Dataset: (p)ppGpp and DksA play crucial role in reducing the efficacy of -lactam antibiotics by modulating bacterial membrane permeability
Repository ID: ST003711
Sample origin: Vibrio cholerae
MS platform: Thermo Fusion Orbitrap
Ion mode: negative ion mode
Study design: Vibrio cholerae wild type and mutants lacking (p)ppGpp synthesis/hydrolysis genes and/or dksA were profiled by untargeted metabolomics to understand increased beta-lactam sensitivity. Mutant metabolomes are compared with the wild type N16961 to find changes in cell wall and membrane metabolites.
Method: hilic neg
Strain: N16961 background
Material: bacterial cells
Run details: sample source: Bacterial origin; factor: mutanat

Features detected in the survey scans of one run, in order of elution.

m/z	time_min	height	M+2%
96.9874	2.47	5.4e4	-
497.6595	2.47	4.8e4	-
978.6831	2.47	3.7e4	-
489.4912	2.47	3.2e4	-
382.4862	2.47	3.2e4	-
496.9937	2.47	3.1e4	-
840.5030	2.47	2.8e4	-
764.6728	2.47	2.6e4	-
299.9857	2.47	2.6e4	-
358.9801	2.47	2.5e4	-
640.9986	2.47	2.5e4	-
435.4894	2.47	2.5e4	-
488.4927	2.47	2.5e4	-
801.3397	2.47	2.4e4	-
466.9837	2.47	2.3e4	-
305.9768	2.47	2.3e4	-
588.6608	2.47	2.2e4	-
518.6556	2.47	2.0e4	-
784.0048	2.47	1.9e4	-
927.0110	2.47	1.9e4	-
492.4868	2.47	1.6e4	-
839.2548	2.47	1.6e4	-
698.6617	2.47	1.6e4	-
931.7612	2.47	1.5e4	-
695.6663	2.47	1.4e4	-
865.0072	2.47	1.2e4	-
385.4817	2.47	1.2e4	-
607.6599	2.47	1.1e4	-
917.0144	2.47	8.3e3	-
841.2423	2.47	8.2e3	-
874.6736	2.50	2.7e4	-
83.0249	2.50	2.2e4	-
159.0662	2.50	2.1e4	-
112.9991	2.50	1.9e4	-
176.0386	2.50	1.9e4	-
365.2466	2.50	1.3e4	-
138.0559	2.50	1.2e4	-
88.0038	2.53	5.3e4	-
131.0348	2.53	4.9e4	-
73.0293	2.53	4.1e4	-
158.0821	2.53	4.0e4	-
142.0508	2.53	3.9e4	-
98.0246	2.53	3.5e4	-
129.0192	2.53	3.3e4	-
197.0125	2.53	3.0e4	-
144.0665	2.53	2.7e4	-
187.0976	2.53	2.6e4	-
173.0819	2.53	2.5e4	-
131.0712	2.53	1.9e4	-
201.1132	2.53	1.4e4	-
182.0459	2.53	1.2e4	-
172.0978	2.53	1.1e4	-
114.8940	2.53	9.4e3	-
116.0038	2.53	8.8e3	-
218.9026	2.53	7.8e3	-
115.0399	2.56	5.5e4	-
143.0712	2.56	4.5e4	-
146.8666	2.56	4.4e4	-
144.8695	2.56	3.9e4	-
157.0869	2.56	3.6e4	-
171.1026	2.56	3.5e4	-
128.8920	2.56	3.5e4	-
130.8891	2.56	3.5e4	-
269.2124	2.56	3.0e4	-
254.2208	2.56	2.8e4	-
149.0607	2.56	2.5e4	-
100.0038	2.56	2.5e4	-
277.0963	2.56	2.3e4	-
71.0137	2.56	2.2e4	-
170.0238	2.56	2.1e4	-
195.0874	2.56	1.7e4	-
181.0142	2.56	1.5e4	-
185.1183	2.56	1.4e4	-
145.0869	2.56	1.4e4	-
218.0670	2.56	1.4e4	-
216.0514	2.56	1.4e4	-
202.9604	2.56	1.3e4	-
171.0774	2.56	1.3e4	-
132.8862	2.56	1.3e4	-
143.0349	2.56	1.3e4	-
159.1026	2.56	1.2e4	-
361.0689	2.56	1.1e4	-
165.0193	2.59	3.2e4	-
222.9681	2.59	3.1e4	-
246.0985	2.59	2.6e4	-
194.9059	2.59	2.5e4	-
259.0956	2.59	2.5e4	-
136.0281	2.59	2.5e4	-
92.0252	2.59	2.4e4	-
221.0668	2.59	2.3e4	-
227.0329	2.59	2.2e4	-
166.9837	2.59	1.9e4	-
82.9540	2.59	1.7e4	-
137.8917	2.59	1.7e4	-
329.1527	2.59	1.7e4	-
240.0645	2.59	1.3e4	-
185.0819	2.59	1.0e4	-
159.8450	2.59	1.0e4	-
110.0246	2.59	8.2e3	-
468.2371	2.59	8.1e3	-
